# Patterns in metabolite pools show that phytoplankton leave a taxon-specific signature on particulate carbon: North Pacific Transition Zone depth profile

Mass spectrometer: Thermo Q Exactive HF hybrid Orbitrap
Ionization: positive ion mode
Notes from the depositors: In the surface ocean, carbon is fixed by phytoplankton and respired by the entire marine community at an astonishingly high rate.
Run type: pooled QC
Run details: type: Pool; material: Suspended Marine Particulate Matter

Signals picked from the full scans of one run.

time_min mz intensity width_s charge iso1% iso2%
1.54 176.093 3.8e4 10 - - -
1.54 301.176 3.3e4 11 - - -
1.56 389.112 9.2e4 6 - - -
1.56 223.064 8.3e4 8 - - -
1.56 340.123 6.0e4 94 - - -
1.56 114.128 4.5e4 22 - - -
1.56 406.138 4.0e4 4 - - -
1.56 126.086 3.6e4 26 - - -
1.56 177.077 3.5e4 69 - - -
1.56 446.865 3.5e4 6 - - -
1.56 227.556 3.4e4 27 - - -
1.56 284.295 3.3e4 9 - - -
1.56 275.143 3.3e4 16 - - -
1.56 359.966 3.2e4 8 - - -
1.57 325.238 7.3e4 6 - - -
1.57 355.264 5.1e4 4 - - -
1.57 133.076 4.0e4 61 - - -
1.57 98.080 3.4e4 16 - - -
1.57 158.081 3.0e4 11 - - -
1.59 393.286 1.5e5 6 - - -
1.59 277.180 1.0e5 12 - - -
1.59 295.190 9.0e4 6 - - -
1.59 372.275 8.9e4 6 - - -
1.59 383.295 8.6e4 7 - - -
1.59 169.086 5.0e4 5 - - -
1.59 133.105 4.3e4 83 - - -
1.59 180.045 3.7e4 42 - - -
1.59 202.108 3.7e4 99 - - -
1.59 210.124 3.5e4 12 - - -
1.60 373.275 1.1e5 16 - - -
1.60 289.180 6.0e4 9 - - -
1.60 376.260 5.9e4 5 - - -
1.60 269.211 5.2e4 11 - - -
1.60 327.217 4.7e4 5 - - -
1.60 330.264 4.4e4 9 - - -
1.60 415.211 4.3e4 8 - - -
1.60 261.160 3.9e4 110 - - -
1.60 251.201 3.7e4 4 - - -
1.62 385.311 1.6e5 6 1 24 -
1.62 357.280 1.5e5 6 - - -
1.62 354.232 5.8e4 7 - - -
1.62 304.176 5.4e4 12 - - -
1.62 297.206 4.6e4 4 - - -
1.62 299.161 4.3e4 13 - - -
1.62 110.080 3.5e4 31 - - -
1.63 315.196 2.2e5 8 1 24 -
1.63 331.190 2.1e5 6 - - -
1.63 394.259 1.6e5 9 - - -
1.63 415.285 1.2e5 7 - - -
1.63 399.290 1.2e5 10 - - -
1.63 273.185 1.1e5 6 - - -
1.63 304.232 8.9e4 12 - - -
1.63 432.238 8.2e4 7 - - -
1.63 376.248 6.7e4 5 - - -
1.63 443.317 6.6e4 7 - - -
1.63 344.243 6.2e4 6 - - -
1.63 336.222 5.3e4 5 - - -
1.63 397.277 5.3e4 9 - - -
1.63 291.195 5.1e4 5 - - -
1.63 427.322 4.8e4 6 - - -
1.63 150.091 3.6e4 6 - - -
1.63 168.088 3.3e4 7 - - -
1.65 417.301 1.7e5 11 - - -
1.65 378.264 1.4e5 8 - - -
1.65 352.248 1.2e5 7 - - -
1.65 389.269 9.6e4 9 - - -
1.65 265.104 8.3e4 7 - - -
1.65 320.227 7.0e4 14 - - -
1.65 263.164 7.0e4 6 - - -
1.65 404.207 6.9e4 5 - - -
1.65 324.217 6.2e4 5 - - -
1.65 275.201 6.0e4 11 - - -
1.65 316.321 5.5e4 11 - - -
1.65 312.910 5.2e4 118 - - -
1.65 325.216 5.1e4 5 - - -
1.65 366.228 5.0e4 7 - - -
1.65 277.199 4.7e4 91 - - -
1.65 253.180 4.5e4 6 - - -
1.65 357.204 4.5e4 5 - - -
1.65 222.149 3.8e4 38 - - -
1.66 380.280 2.0e5 9 1 27 -
1.66 384.311 8.6e4 7 - - -
1.66 205.122 8.2e4 13 - - -
1.66 161.096 7.6e4 23 - - -
1.66 303.232 7.6e4 6 - - -
1.66 384.238 7.5e4 13 - - -
1.66 410.254 7.1e4 12 - - -
1.66 259.148 6.4e4 13 - - -
1.66 568.292 5.3e4 5 - - -
1.66 129.070 4.9e4 8 - - -
1.66 107.050 4.8e4 74 - - -
1.66 387.180 4.8e4 4 - - -
1.68 219.138 9.1e4 7 - - -
1.68 239.128 8.8e4 7 - - -
1.68 249.149 8.3e4 6 - - -
1.68 117.070 6.2e4 17 - - -
1.68 131.086 5.3e4 18 - - -
1.68 100.059 3.7e4 13 - - -
1.68 143.086 3.0e4 6 - - -
1.70 288.290 2.1e5 13 1 23 -
